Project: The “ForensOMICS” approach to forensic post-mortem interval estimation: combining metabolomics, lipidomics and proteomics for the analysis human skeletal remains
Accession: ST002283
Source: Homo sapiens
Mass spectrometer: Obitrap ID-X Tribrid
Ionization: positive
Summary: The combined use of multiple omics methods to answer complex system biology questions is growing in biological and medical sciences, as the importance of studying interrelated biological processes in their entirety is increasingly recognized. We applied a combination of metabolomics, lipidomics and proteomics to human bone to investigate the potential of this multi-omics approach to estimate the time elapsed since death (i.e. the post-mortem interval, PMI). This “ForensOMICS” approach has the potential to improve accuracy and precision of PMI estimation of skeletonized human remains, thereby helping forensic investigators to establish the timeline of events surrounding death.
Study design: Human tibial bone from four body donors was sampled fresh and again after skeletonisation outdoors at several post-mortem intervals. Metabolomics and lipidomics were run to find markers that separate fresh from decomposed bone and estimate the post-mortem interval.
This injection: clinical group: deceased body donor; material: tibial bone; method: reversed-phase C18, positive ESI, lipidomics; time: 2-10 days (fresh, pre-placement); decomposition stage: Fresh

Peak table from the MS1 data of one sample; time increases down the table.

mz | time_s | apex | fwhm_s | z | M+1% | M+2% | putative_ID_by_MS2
652.4111 | 97 | 6.0e6 | 3 | 1 | 31 | - | C28H62NO15+
520.3329 | 97 | 1.5e7 | 4 | 1 | 24 | 5 |
476.3069 | 97 | 1.3e7 | 6 | - | - | - |
564.3587 | 97 | 1.2e7 | 3 | 1 | 24 | 4 | C24H54NO13+
608.3850 | 97 | 7.9e6 | 3 | 1 | 37 | 6 | C26H58NO14+
696.4368 | 97 | 3.9e6 | 3 | 1 | 30 | - |
388.2548 | 99 | 1.1e7 | 6 | 1 | 15 | - |
477.3103 | 99 | 2.9e6 | 7 | 1 | 22 | - |
432.2806 | 99 | 1.3e7 | 7 | 1 | 20 | 4 |
371.2283 | 99 | 2.5e6 | 6 | - | - | - |
525.2882 | 100 | 4.5e6 | 6 | 1 | 25 | - |
437.2361 | 101 | 8.5e6 | 4 | 1 | 22 | - |
393.2104 | 101 | 8.2e6 | 5 | 1 | 21 | - |
481.2623 | 101 | 6.9e6 | 4 | 1 | 22 | - |
437.2178 | 101 | 6.1e6 | 3 | 1 | 21 | - |
481.2436 | 101 | 5.4e6 | 4 | 1 | 25 | - |
564.3405 | 101 | 5.3e6 | 4 | 1 | 29 | - |
393.1922 | 101 | 4.3e6 | 4 | 1 | 17 | 13 |
525.2691 | 101 | 3.1e6 | 4 | 1 | 31 | - |
453.2102 | 101 | 3.0e6 | 3 | 1 | 17 | - |
446.2964 | 101 | 3.0e6 | 4 | 1 | 13 | - |
608.3662 | 101 | 2.8e6 | 6 | - | - | - |
476.2887 | 102 | 9.6e6 | 6 | 1 | 24 | - |
402.2703 | 102 | 2.9e6 | 6 | 1 | 21 | - |
432.2626 | 102 | 8.9e6 | 5 | 1 | 20 | - |
520.3144 | 102 | 7.6e6 | 6 | 1 | 27 | - |
388.2370 | 102 | 3.3e6 | 7 | 1 | 24 | - |
358.2440 | 102 | 2.8e6 | 5 | 1 | 20 | - |
486.3278 | 104 | 4.4e6 | 6 | 1 | 27 | - |
530.3535 | 104 | 2.6e6 | 6 | - | - | - |
442.3016 | 105 | 6.4e6 | 5 | 1 | 31 | - |
398.2755 | 106 | 8.4e6 | 5 | 1 | 18 | - |
354.2491 | 106 | 7.0e6 | 5 | 1 | 12 | - |
504.3022 | 112 | 4.8e6 | 4 | 1 | 29 | 7 |
356.3526 | 112 | 4.4e6 | 9 | 1 | 33 | - |
460.2761 | 112 | 3.8e6 | 4 | 1 | 27 | - |
548.3279 | 112 | 3.7e6 | 6 | 1 | 33 | 11 |
521.3270 | 112 | 2.6e6 | 6 | 2 | 50 | - |
936.5667 | 112 | 2.5e6 | 7 | 1 | 52 | 30 |
646.4730 | 116 | 2.8e6 | 7 | 1 | 31 | 8 |
848.5144 | 116 | 2.8e6 | 5 | 1 | 50 | 16 |
804.4885 | 116 | 2.7e6 | 5 | 1 | 47 | 16 |
690.4988 | 116 | 2.5e6 | 5 | 1 | 34 | 9 |
602.4469 | 117 | 2.9e6 | 7 | 1 | 34 | 7 |
558.4208 | 120 | 3.8e6 | 8 | 1 | 28 | - |
704.5141 | 120 | 3.4e6 | 9 | 1 | 32 | 8 |
572.4363 | 123 | 8.1e6 | 2 | 1 | 32 | 6 |
470.3691 | 123 | 7.2e6 | 4 | 1 | 22 | - |
616.4623 | 123 | 7.2e6 | 5 | 1 | 37 | 6 |
528.4104 | 123 | 7.0e6 | 6 | 1 | 27 | 4 |
514.3951 | 123 | 6.0e6 | 5 | 1 | 26 | 4 |
660.4885 | 123 | 5.4e6 | 6 | 1 | 28 | 9 |
426.3431 | 123 | 4.9e6 | 4 | 1 | 23 | - |
854.5825 | 123 | 3.0e6 | 6 | 1 | 42 | - |
908.5507 | 123 | 2.9e6 | 2 | 1 | 55 | 13 |
952.5772 | 123 | 2.9e6 | 2 | 1 | 55 | 24 |
722.5046 | 127 | 5.5e6 | 5 | 1 | 39 | 13 |
484.3846 | 127 | 5.2e6 | 9 | 1 | 32 | 5 |
766.5307 | 127 | 4.7e6 | 4 | 1 | 44 | 17 |
440.3585 | 127 | 3.6e6 | 7 | 1 | 22 | - | C22H50NO7+
810.5566 | 127 | 3.1e6 | 6 | 1 | 47 | - | C41H80NO14+
468.3087 | 127 | 2.9e6 | 6 | 1 | 32 | - | LPC 14:0, C22H46NO7P [M+H]+
494.3244 | 129 | 6.3e6 | 6 | 1 | 23 | 6 |
360.3395 | 129 | 5.0e6 | 9 | 1 | 22 | 35 |
678.4782 | 129 | 3.7e6 | 6 | 1 | 43 | 14 |
634.4521 | 131 | 3.8e6 | 5 | 1 | 35 | 9 | C33H64NO10+
520.3396 | 132 | 8.3e6 | 6 | 1 | 29 | 5 | LPC 18:2, C26H50NO7P [M+H]+
590.4259 | 132 | 3.0e6 | 6 | 1 | 34 | - |
448.2908 | 132 | 2.8e6 | 4 | 1 | 17 | - |
697.7540 | 135 | 1.1e7 | 3 | 1 | 51 | 15 |
530.3476 | 140 | 1.3e7 | 3 | 1 | 34 | 8 |
485.2902 | 140 | 4.0e6 | 5 | 1 | 32 | 6 |
664.3937 | 140 | 3.7e6 | 6 | 1 | 45 | 18 | PC 28:7, C36H58NO8P [M+H]+
600.4681 | 140 | 3.0e6 | 7 | 1 | 31 | - |
400.3427 | 143 | 7.4e6 | 5 | 1 | 24 | 4 | CAR 16:0, C23H45NO4 [M+H]+
620.3673 | 143 | 6.9e6 | 3 | 1 | 45 | 17 |
556.4416 | 143 | 3.3e6 | 6 | 1 | 30 | - |
496.3398 | 143 | 2.3e8 | 6 | 1 | 27 | 5 |
518.3218 | 143 | 1.3e7 | 6 | 1 | 26 | 4 |
991.6707 | 143 | 2.8e6 | 3 | 1 | 46 | 20 | C48H101N2O14P2+
426.3584 | 146 | 1.2e7 | 6 | 1 | 28 | 4 | CAR 18:1, C25H47NO4 [M+H]+
769.5462 | 146 | 3.4e6 | 3 | 2 | 59 | - |
522.3553 | 147 | 9.0e7 | 5 | 1 | 29 | 4 | LPC 18:1, C26H52NO7P [M+H]+
576.3410 | 147 | 1.2e7 | 3 | 1 | 44 | 13 |
755.5308 | 147 | 9.5e6 | 3 | 2 | 77 | - |
733.5178 | 147 | 9.0e6 | 6 | 2 | 85 | - |
777.5436 | 147 | 8.1e6 | 3 | 2 | 80 | - |
799.5568 | 147 | 5.2e6 | 3 | 2 | 98 | - |
614.4833 | 147 | 4.9e6 | 5 | 1 | 37 | 9 |
512.4156 | 147 | 4.6e6 | 3 | 1 | 31 | - |
658.5100 | 147 | 4.3e6 | 3 | 1 | 35 | - |
468.3897 | 147 | 4.3e6 | 3 | 1 | 31 | - |
570.4572 | 147 | 4.2e6 | 3 | 1 | 33 | - |
544.3372 | 147 | 3.8e6 | 5 | 1 | 31 | - |
526.4311 | 147 | 3.8e6 | 5 | 1 | 30 | 6 |
482.4054 | 147 | 3.3e6 | 16 | 1 | 29 | - |
702.5363 | 147 | 3.1e6 | 3 | 1 | 41 | - |
821.5694 | 147 | 3.1e6 | 3 | 2 | 85 | - |
711.5047 | 149 | 7.7e6 | 8 | 2 | 82 | - |
532.3149 | 149 | 6.2e6 | 6 | 1 | 38 | 12 |
808.5687 | 149 | 3.2e6 | 7 | 1 | 41 | 12 |
712.5075 | 152 | 2.6e6 | 8 | - | - | - |
480.3452 | 153 | 3.6e6 | 6 | 1 | 32 | - | C24H51NO6P+
667.4789 | 153 | 9.0e6 | 7 | 2 | 82 | - |
689.4917 | 153 | 8.8e6 | 7 | 2 | 85 | - |
510.3555 | 153 | 3.1e6 | 7 | 1 | 24 | 6 |
488.2894 | 154 | 4.1e6 | 6 | 1 | 36 | 11 |
645.4659 | 157 | 1.1e7 | 6 | 2 | 69 | - |
623.4527 | 157 | 1.3e7 | 6 | 2 | 67 | - |
482.3611 | 157 | 9.4e6 | 6 | 1 | 25 | 5 |
480.3687 | 157 | 6.0e6 | 12 | 1 | 27 | - |
508.3763 | 158 | 9.4e6 | 6 | 1 | 30 | 6 |
601.4395 | 159 | 9.3e6 | 7 | 2 | 68 | - |
360.3112 | 160 | 1.3e7 | 6 | 1 | 23 | 3 |
579.4263 | 160 | 8.9e6 | 6 | 2 | 63 | - |
1140.8174 | 160 | 4.1e6 | 2 | 1 | 61 | 25 |
1184.8436 | 160 | 3.3e6 | 2 | 1 | 73 | 22 |
444.2631 | 160 | 2.7e6 | 4 | 1 | 28 | 8 |
557.4131 | 163 | 6.2e6 | 7 | 2 | 62 | - |
535.4002 | 165 | 5.9e6 | 7 | 2 | 66 | - |
857.5985 | 165 | 4.7e6 | 6 | - | - | - |
1052.7657 | 165 | 4.2e6 | 6 | 1 | 56 | 20 |
879.6116 | 165 | 3.2e6 | 7 | 2 | 87 | - |
546.3530 | 167 | 5.5e6 | 5 | 1 | 27 | 7 |
513.8892 | 167 | 2.6e6 | 6 | 2 | 35 | - |
524.3707 | 168 | 1.4e8 | 6 | 1 | 29 | 5 | LPC 18:0, C26H54NO7P [M+H]+
813.5728 | 168 | 9.7e6 | 5 | 2 | 94 | - |
835.5856 | 168 | 7.7e6 | 5 | 2 | 93 | - |
513.3875 | 168 | 5.8e6 | 6 | - | - | - |
858.1001 | 168 | 5.2e6 | 5 | 1 | 17 | - |
1008.7397 | 168 | 4.8e6 | 5 | 1 | 56 | 19 |
964.7136 | 168 | 4.7e6 | 4 | 1 | 54 | 14 |
548.3934 | 168 | 3.0e6 | 6 | 3 | 92 | - |
563.0687 | 168 | 3.0e6 | 6 | 3 | 114 | - |
550.3868 | 168 | 2.6e6 | 6 | 1 | 37 | 8 | LPC 20:1, C28H56NO7P [M+H]+
491.3745 | 170 | 3.1e6 | 7 | 2 | 58 | - |
791.5595 | 171 | 8.2e6 | 6 | 2 | 90 | - |
920.6869 | 171 | 2.8e6 | 5 | 1 | 47 | 14 |
482.3244 | 173 | 4.3e6 | 7 | - | - | - |
747.5335 | 176 | 1.7e7 | 5 | 2 | 80 | - |
769.5465 | 176 | 9.1e6 | 7 | 2 | 83 | - |
876.6605 | 176 | 3.5e6 | 4 | 1 | 53 | 14 |
725.5205 | 176 | 1.8e7 | 5 | 2 | 81 | - |
832.6347 | 176 | 3.2e6 | 6 | 1 | 51 | - |
431.3845 | 177 | 3.2e6 | 6 | 1 | 28 | 5 |
703.5071 | 181 | 2.2e7 | 7 | 2 | 73 | - |
659.4812 | 182 | 3.6e7 | 5 | 2 | 73 | - |
681.4940 | 182 | 3.4e7 | 5 | 2 | 76 | - |
788.6086 | 182 | 4.0e6 | 5 | 1 | 44 | - |
658.5101 | 182 | 3.2e6 | 4 | - | - | - |
790.5574 | 182 | 2.6e6 | 8 | - | - | - | C42H80NO10P [M+H]+
637.4681 | 185 | 2.3e7 | 6 | 2 | 74 | - |
510.3919 | 185 | 4.6e6 | 6 | 1 | 31 | 4 | C26H57NO6P+
744.5830 | 185 | 2.7e6 | 3 | - | - | - |
615.4549 | 189 | 1.8e7 | 7 | 2 | 64 | - |
593.4418 | 191 | 1.4e7 | 7 | 2 | 66 | - |
452.5195 | 192 | 4.7e6 | 5 | 1 | 32 | 6 |
1168.8491 | 192 | 3.0e6 | 7 | 1 | 64 | 25 |
572.4523 | 192 | 3.0e6 | 9 | - | - | - |
571.4287 | 194 | 1.3e7 | 6 | 2 | 65 | - |
1124.8232 | 194 | 3.8e6 | 5 | 1 | 66 | 24 |
544.4208 | 194 | 3.3e6 | 9 | - | - | - | C30H58NO7+
549.4158 | 197 | 9.3e6 | 8 | 2 | 60 | - |
1080.7966 | 199 | 4.8e6 | 8 | 1 | 58 | 24 |
1036.7704 | 200 | 8.3e6 | 4 | 1 | 56 | 21 |
527.4027 | 201 | 9.8e6 | 7 | 2 | 60 | - |
505.3901 | 204 | 9.7e6 | 5 | 2 | 57 | - |
992.7443 | 204 | 9.3e6 | 5 | 1 | 53 | 18 |
530.4413 | 204 | 3.5e6 | 6 | 1 | 29 | 7 |
686.5561 | 206 | 4.3e6 | 7 | 1 | 41 | - |
948.7183 | 207 | 9.0e6 | 4 | 1 | 55 | 19 |
556.4569 | 207 | 4.6e6 | 9 | - | - | - |
483.3768 | 207 | 4.5e6 | 7 | 2 | 59 | - |
714.5874 | 207 | 3.7e6 | 6 | 1 | 44 | 11 |
904.6917 | 211 | 1.2e7 | 2 | 1 | 53 | 17 |
791.5594 | 211 | 2.7e6 | 2 | - | - | - |
860.6658 | 217 | 4.4e6 | 7 | 1 | 49 | 14 |
816.6402 | 219 | 8.8e6 | 2 | 1 | 50 | 14 |
668.5456 | 219 | 3.6e6 | 10 | - | - | - |
702.5365 | 219 | 2.5e6 | 10 | 1 | 37 | 10 |
772.6137 | 224 | 5.0e6 | 6 | 1 | 44 | 12 |
436.3425 | 224 | 2.6e6 | 4 | 1 | 26 | - |
645.4677 | 227 | 4.0e6 | 14 | 1 | 37 | - |
977.7250 | 227 | 3.2e6 | 7 | 1 | 47 | - |
671.4855 | 229 | 3.0e6 | 6 | 1 | 51 | - |
371.3163 | 229 | 2.8e6 | 5 | 1 | 24 | - | Di(2-ethylhexyl) adipate, C22H42O4 [M+H]+
728.5882 | 230 | 2.7e6 | 6 | 1 | 46 | 11 |
368.4259 | 242 | 5.5e6 | 6 | - | - | - |
640.5359 | 242 | 2.9e6 | 5 | 1 | 42 | - |
464.3736 | 260 | 4.5e7 | 26 | 1 | 31 | 5 |
419.3161 | 260 | 4.0e7 | 25 | 1 | 29 | 5 | C26H43O4+
859.6048 | 260 | 9.8e6 | 16 | 1 | 57 | 19 | C52H84NaO8+
441.2979 | 272 | 1.4e7 | 26 | 1 | 27 | - | C26H42NaO4+
658.5101 | 278 | 3.1e6 | 12 | - | - | - |
668.5457 | 278 | 2.9e6 | 16 | 1 | 47 | - |
812.6236 | 288 | 2.8e6 | 9 | - | - | - |
441.2981 | 289 | 1.4e7 | 3 | 1 | 28 | 4 |
859.6048 | 289 | 4.1e6 | 3 | 1 | 56 | - |
843.5940 | 289 | 3.1e6 | 4 | 1 | 48 | 24 |
838.6390 | 290 | 3.9e6 | 10 | 1 | 50 | - |
626.5350 | 311 | 2.7e6 | 18 | - | - | - | C37H72NO6+
675.5432 | 318 | 2.1e7 | 6 | 1 | 41 | 10 | C37H75N2O6P [M+H]+
701.5588 | 326 | 1.5e7 | 7 | 1 | 42 | - | C39H78N2O6P+
654.5658 | 326 | 4.8e6 | 12 | 1 | 39 | 12 |
696.5768 | 328 | 3.0e6 | 7 | - | - | - |
617.5135 | 332 | 3.0e6 | 11 | - | - | - | C39H69O5+
653.5542 | 332 | 2.5e6 | 10 | - | - | - |
431.3521 | 335 | 2.9e6 | 6 | 1 | 34 | - | C28H47O3+
652.5509 | 336 | 5.5e6 | 10 | - | - | - |
680.5817 | 336 | 5.1e6 | 8 | 1 | 43 | 13 |
531.4076 | 340 | 7.8e7 | 7 | 1 | 34 | 5 | C30H59O5S+
576.4652 | 340 | 6.1e7 | 7 | 1 | 37 | 7 | C32H66NO5S+
1083.7895 | 340 | 2.6e6 | 6 | 1 | 72 | - |
553.3898 | 342 | 7.0e6 | 7 | - | - | - |
678.5664 | 346 | 7.7e6 | 5 | 1 | 44 | - |
703.5071 | 346 | 5.0e6 | 22 | - | - | - |
658.5102 | 346 | 4.6e6 | 3 | - | - | - |
680.5814 | 346 | 4.1e6 | 10 | 1 | 41 | - |
681.9961 | 346 | 3.8e6 | 5 | - | - | - |
702.5361 | 346 | 3.5e6 | 3 | 1 | 35 | - |
667.4789 | 346 | 2.8e6 | 12 | - | - | - |
746.5625 | 346 | 2.7e6 | 3 | 1 | 33 | - |
600.4687 | 346 | 2.6e6 | 4 | 1 | 42 | - |
654.5658 | 346 | 2.6e6 | 6 | 1 | 41 | - |
617.5136 | 346 | 2.5e6 | 9 | 1 | 37 | - |
689.5587 | 351 | 1.4e7 | 6 | 1 | 42 | 10 |
652.5508 | 352 | 4.8e6 | 10 | 1 | 42 | - |
678.5665 | 359 | 7.8e6 | 8 | 1 | 44 | - |
633.5083 | 359 | 3.1e6 | 9 | 1 | 46 | 11 | C39H69O6+
719.5694 | 362 | 5.6e6 | 5 | 1 | 44 | 11 | C39H79N2O7P [M+H]+
682.5974 | 362 | 4.2e6 | 6 | 1 | 57 | 10 |
659.4813 | 369 | 4.7e6 | 40 | - | - | - |
822.6444 | 369 | 3.3e6 | 18 | 1 | 60 | - |
637.9699 | 374 | 2.9e6 | 42 | - | - | - |
824.6596 | 375 | 5.0e6 | 7 | 1 | 53 | - |
680.5820 | 375 | 4.4e6 | 5 | 1 | 41 | - |
615.4548 | 375 | 3.7e6 | 14 | - | - | - |
628.5506 | 375 | 2.6e6 | 8 | - | - | - |
852.6900 | 375 | 2.5e6 | 8 | - | - | - |
656.5813 | 378 | 4.7e6 | 7 | 1 | 43 | - |
655.5702 | 378 | 4.5e6 | 7 | - | - | - |
850.6749 | 378 | 3.0e6 | 21 | - | - | - |
964.7790 | 378 | 3.0e6 | 11 | - | - | - |
654.5668 | 380 | 1.0e7 | 7 | - | - | - |
682.5976 | 380 | 6.6e6 | 6 | 1 | 49 | 16 |
571.4286 | 380 | 2.9e6 | 49 | - | - | - |
626.5353 | 380 | 2.6e6 | 10 | 1 | 52 | - |
706.5378 | 381 | 6.3e6 | 6 | 1 | 40 | 10 | PC 30:0, C38H76NO8P [M+H]+
704.5774 | 384 | 2.2e8 | 6 | - | - | - |
706.5832 | 384 | 8.8e6 | 6 | 1 | 13 | - |
725.5562 | 385 | 1.4e7 | 7 | 1 | 43 | 13 |
703.5745 | 387 | 5.0e8 | 6 | - | - | - |
705.5803 | 387 | 5.3e7 | 6 | - | - | - |
732.5532 | 390 | 2.4e7 | 6 | 1 | 44 | 11 |
782.5689 | 390 | 1.0e7 | 6 | 1 | 51 | 12 |
798.6440 | 390 | 5.9e6 | 10 | 1 | 55 | - |
652.5509 | 390 | 2.8e6 | 8 | 1 | 41 | - |
681.5854 | 390 | 2.5e6 | 6 | - | - | - |
729.5907 | 393 | 1.0e7 | 7 | 1 | 45 | 12 | C41H82N2O6P+
824.6600 | 393 | 8.8e6 | 11 | 1 | 58 | - |
852.6905 | 393 | 4.7e6 | 10 | 1 | 57 | - |
1194.8165 | 393 | 4.3e6 | 6 | 1 | 93 | 40 |
796.6289 | 393 | 3.5e6 | 11 | 1 | 49 | - |
850.6757 | 399 | 3.7e6 | 14 | 1 | 57 | - |
758.5692 | 401 | 6.4e7 | 5 | 1 | 45 | 13 | C42H81NO8P+
680.5822 | 401 | 5.2e6 | 11 | - | - | - |
747.5336 | 401 | 5.1e6 | 20 | 1 | 35 | - |
726.0224 | 401 | 3.9e6 | 42 | - | - | - |
960.7484 | 401 | 3.3e6 | 14 | - | - | - |
988.7791 | 401 | 2.8e6 | 14 | - | - | - |
637.4682 | 405 | 4.1e6 | 42 | - | - | - |
784.5844 | 405 | 8.1e6 | 6 | 1 | 50 | 14 |
510.4880 | 405 | 4.5e6 | 4 | 1 | 39 | - | Cer 32:1;O2, C32H63NO3 [M+H]+
492.4777 | 405 | 3.5e6 | 5 | 1 | 38 | - | C32H62NO2+
615.9566 | 405 | 2.6e6 | 44 | - | - | - |
705.5903 | 410 | 5.1e7 | 6 | 1 | 44 | 12 | C39H82N2O6P+
826.6743 | 410 | 4.3e6 | 25 | 1 | 49 | 14 |
536.5036 | 413 | 4.5e6 | 5 | 1 | 40 | 6 |
518.4931 | 413 | 3.0e6 | 5 | 1 | 35 | - | C34H64NO2+
717.5904 | 416 | 2.7e7 | 5 | 1 | 45 | 11 | SM 35:1;O2, C40H81N2O6P [M+H]+
593.4419 | 416 | 3.4e6 | 156 | - | - | - |
536.1652 | 416 | 2.5e6 | 5 | 1 | 48 | 36 |
746.5655 | 417 | 3.3e6 | 8 | 1 | 42 | 10 |
810.6802 | 418 | 2.9e6 | 8 | 1 | 51 | - |
808.6654 | 422 | 3.7e6 | 11 | 1 | 63 | - |
836.6962 | 422 | 3.3e6 | 8 | 1 | 51 | - |
768.5912 | 426 | 3.0e6 | 6 | 1 | 50 | - | PC O-36:4, C44H82NO7P [M+H]+
938.7625 | 427 | 4.7e6 | 10 | - | - | - |
937.7518 | 427 | 3.9e6 | 10 | - | - | - |
910.7310 | 427 | 2.7e6 | 10 | 1 | 62 | - |
782.6134 | 429 | 2.6e6 | 7 | - | - | - |
936.7480 | 429 | 7.2e6 | 10 | - | - | - |
934.7329 | 429 | 5.0e6 | 12 | 1 | 61 | - |
892.7222 | 429 | 4.7e6 | 13 | 1 | 58 | - |
908.7175 | 429 | 4.1e6 | 9 | 1 | 66 | - |
866.7065 | 429 | 3.7e6 | 10 | 1 | 64 | - |
840.6910 | 429 | 3.2e6 | 7 | - | - | - |
670.5253 | 429 | 3.1e6 | 6 | 1 | 45 | 30 |
794.6075 | 429 | 3.1e6 | 6 | 1 | 51 | - | PC O-38:5, C46H84NO7P [M+H]+
742.5749 | 429 | 2.7e6 | 6 | 1 | 45 | - | PC O-34:3, C42H80NO7P [M+H]+
952.7421 | 429 | 2.6e6 | 9 | 1 | 62 | - |
808.6287 | 429 | 2.6e6 | 7 | 1 | 52 | - |
696.5405 | 432 | 2.6e6 | 5 | 1 | 56 | - |
656.5816 | 433 | 5.1e6 | 6 | 1 | 42 | 10 |
628.5507 | 433 | 5.1e6 | 9 | 1 | 43 | 12 |
524.5037 | 435 | 2.8e6 | 5 | 1 | 37 | - | C33H65NO3 [M+H]+
682.5979 | 437 | 7.5e6 | 8 | 1 | 49 | 15 |
654.5667 | 437 | 4.9e6 | 9 | - | - | - |
719.6064 | 439 | 2.8e6 | 5 | 1 | 47 | 16 |
798.6444 | 439 | 3.6e6 | 10 | 1 | 54 | 15 |
826.6748 | 439 | 2.5e6 | 15 | 1 | 60 | - |
734.5694 | 441 | 1.1e8 | 6 | 1 | 45 | 12 |
791.5597 | 443 | 2.6e6 | 17 | 1 | 43 | - |
538.5195 | 444 | 5.1e6 | 5 | 1 | 41 | 8 | Cer 34:1;O2, C34H67NO3 [M+H]+
760.5845 | 446 | 1.6e8 | 5 | 1 | 47 | 13 | C42H82NO8P [M+H]+
731.6061 | 446 | 8.8e7 | 5 | 1 | 44 | 11 | C41H84N2O6P+
810.5999 | 446 | 1.0e7 | 5 | 1 | 56 | 16 | C46H84NO8P [M+H]+
782.5665 | 446 | 4.2e6 | 6 | 1 | 52 | 15 |
753.5880 | 446 | 3.4e6 | 5 | 1 | 47 | - |
783.6368 | 451 | 4.1e6 | 6 | - | - | - | C45H87N2O6P [M+H]+
758.6246 | 451 | 3.2e6 | 6 | - | - | - |
757.6214 | 453 | 6.1e6 | 6 | - | - | - | C43H86N2O6P+
700.5715 | 453 | 3.5e6 | 5 | - | - | - |
972.7834 | 453 | 2.6e6 | 24 | - | - | - |
608.5244 | 453 | 2.5e6 | 4 | 1 | 43 | - |
563.4666 | 454 | 2.5e6 | 5 | 1 | 36 | - | C35H63O5+
809.6521 | 456 | 3.5e6 | 5 | - | - | - |
786.6003 | 457 | 3.3e7 | 5 | 1 | 47 | 15 | C44H85NO8P+
727.5910 | 457 | 3.2e6 | 5 | - | - | - |
944.7533 | 458 | 4.7e6 | 23 | 1 | 68 | - |
939.7674 | 458 | 3.1e6 | 23 | 1 | 63 | - |
582.5091 | 458 | 3.1e6 | 8 | 1 | 40 | - | DG 32:2, C35H64O5 [M+NH4]+
916.7224 | 458 | 2.6e6 | 29 | 1 | 62 | - |
560.5011 | 464 | 4.3e6 | 6 | 1 | 38 | 7 |
538.5193 | 465 | 6.1e7 | 5 | 1 | 37 | 7 | Cer 34:1;O2, C34H67NO3 [M+H]+
520.5089 | 465 | 3.9e7 | 5 | 1 | 39 | 8 | C34H66NO2+
733.6220 | 465 | 1.2e7 | 6 | 1 | 46 | 11 | SM 36:0;O2, C41H85N2O6P [M+H]+
910.7329 | 465 | 4.3e6 | 19 | 1 | 67 | - |
726.5878 | 465 | 8.1e6 | 7 | 1 | 49 | - |
754.6171 | 465 | 4.5e6 | 7 | 1 | 42 | 11 |
594.5092 | 465 | 3.6e6 | 5 | 1 | 40 | 12 |
566.4777 | 466 | 2.5e6 | 5 | 1 | 41 | - |
608.5248 | 467 | 6.9e6 | 7 | 1 | 39 | 10 |
796.6290 | 468 | 4.7e6 | 7 | 1 | 52 | - |
868.7220 | 468 | 4.1e6 | 10 | 1 | 62 | - |
896.7510 | 468 | 3.2e6 | 14 | 1 | 56 | - |
808.6287 | 468 | 2.8e6 | 6 | 1 | 47 | - |
752.6032 | 469 | 1.2e7 | 6 | 1 | 44 | - |
964.7796 | 469 | 8.1e6 | 15 | 1 | 59 | - |
780.6344 | 469 | 6.4e6 | 6 | 1 | 43 | 30 | HexCer 40:3;O2, C46H85NO8 [M+H]+
949.7885 | 469 | 5.3e6 | 11 | 1 | 68 | - |
822.6446 | 469 | 5.1e6 | 6 | 1 | 62 | - |
976.8150 | 469 | 3.0e6 | 11 | 1 | 64 | 21 |
718.5744 | 469 | 3.0e6 | 5 | 1 | 42 | - | C40H80NO7P [M+H]+
812.6161 | 469 | 2.6e6 | 5 | 1 | 51 | 16 |
866.7066 | 469 | 2.5e6 | 14 | 1 | 69 | - |
711.5052 | 469 | 2.5e6 | 34 | - | - | - |
936.7488 | 470 | 7.6e6 | 30 | 1 | 60 | - |
923.7725 | 470 | 3.9e6 | 17 | - | - | - |
974.7995 | 470 | 3.5e6 | 25 | 1 | 60 | - |
990.7956 | 470 | 3.4e6 | 8 | 1 | 67 | - |
834.6449 | 470 | 3.1e6 | 5 | 1 | 57 | - |
992.8099 | 470 | 2.8e6 | 14 | - | - | - |
769.5469 | 473 | 3.6e6 | 28 | 2 | 79 | - |
745.6220 | 473 | 2.8e6 | 5 | - | - | - | SM 37:1;O2, C42H85N2O6P [M+H]+
784.6294 | 473 | 2.5e6 | 13 | 1 | 51 | - |
708.5113 | 474 | 1.6e8 | 8 | 1 | 51 | 13 |
736.5428 | 474 | 4.9e6 | 9 | 1 | 59 | 14 |
663.4537 | 475 | 2.2e8 | 6 | 1 | 47 | 11 |
680.4799 | 475 | 1.7e8 | 6 | 1 | 48 | 12 |
720.5897 | 475 | 7.0e6 | 6 | 1 | 44 | 16 | C40H83NO7P+
810.6449 | 475 | 5.1e6 | 9 | 1 | 54 | - |
634.5403 | 476 | 5.8e6 | 9 | 1 | 47 | - |
685.4352 | 476 | 5.3e6 | 6 | 1 | 45 | - |
778.6188 | 476 | 3.1e6 | 17 | - | - | - |
532.4393 | 477 | 7.9e6 | 6 | 1 | 47 | 7 |
515.4128 | 477 | 6.2e6 | 6 | 1 | 37 | 5 |
1194.8843 | 477 | 3.9e6 | 4 | 1 | 77 | 35 |
746.6056 | 479 | 8.3e6 | 6 | 1 | 48 | 14 |
560.4704 | 479 | 5.7e6 | 5 | - | - | - |
698.5565 | 480 | 7.0e6 | 5 | 1 | 44 | 17 |
962.7646 | 480 | 6.5e6 | 22 | 1 | 59 | - |
895.7413 | 480 | 5.0e6 | 12 | - | - | - |
836.6600 | 480 | 4.4e6 | 17 | 1 | 59 | - |
798.6453 | 481 | 3.7e6 | 9 | 1 | 50 | 17 |
540.5351 | 483 | 4.4e6 | 6 | 1 | 38 | 10 |
724.5723 | 484 | 6.6e6 | 10 | 1 | 36 | - |
537.5355 | 484 | 5.2e6 | 5 | 1 | 42 | 7 |
990.7959 | 484 | 3.5e6 | 13 | 1 | 60 | - |
582.5933 | 484 | 2.7e6 | 4 | 1 | 38 | - |
826.6755 | 484 | 2.6e6 | 10 | - | - | - |
792.6348 | 487 | 3.1e6 | 5 | 1 | 55 | - |
946.7692 | 488 | 1.6e7 | 19 | 1 | 61 | - |
918.7381 | 488 | 1.0e7 | 19 | 1 | 63 | - |
974.8002 | 488 | 7.3e6 | 16 | 1 | 60 | - |
912.7485 | 488 | 6.7e6 | 11 | 1 | 60 | 19 |
892.7223 | 488 | 5.2e6 | 16 | 1 | 62 | - |
972.7848 | 488 | 4.5e6 | 18 | 1 | 68 | - |
710.5930 | 488 | 3.6e6 | 12 | - | - | - |
941.7830 | 488 | 3.3e6 | 10 | 1 | 34 | - |
